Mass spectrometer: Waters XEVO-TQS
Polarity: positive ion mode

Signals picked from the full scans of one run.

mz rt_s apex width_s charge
761.067 166 1.4e7 31 -
760.555 166 1.3e7 69 -
831.474 166 1.2e7 9 -
687.011 166 1.1e7 32 -
488.581 167 1.1e7 8 -
687.075 167 1.0e7 9 -
536.013 168 1.1e7 9 -
325.985 170 1.2e7 13 -
401.971 170 1.1e7 44 -
402.483 172 1.0e7 12 -
542.606 174 1.2e7 10 -
415.350 174 1.2e7 9 -
326.561 174 9.8e6 10 -
239.754 175 1.3e7 69 -
832.882 176 1.4e7 23 -
393.137 176 1.2e7 23 -
414.966 176 1.1e7 13 -
393.073 176 1.1e7 14 -
798.511 176 1.1e7 11 -
535.885 177 1.4e7 12 -
611.097 177 1.1e7 7 -
415.286 180 1.3e7 46 -
609.433 180 1.0e7 10 -
348.647 181 1.0e7 8 -
686.883 183 1.0e7 8 -
305.692 186 1.3e7 67 -
414.902 186 1.2e7 9 -
799.471 186 1.1e7 11 -
686.627 187 9.6e6 10 -
760.747 188 1.1e7 16 -
392.945 189 1.1e7 9 -
402.035 190 1.3e7 39 -
414.966 190 1.1e7 15 -
799.279 191 1.2e7 36 -
371.116 192 1.1e7 12 -
761.131 192 1.0e7 10 -
415.158 194 1.1e7 15 -
393.201 194 1.1e7 7 -
541.902 194 9.8e6 11 -
415.030 197 1.1e7 23 -
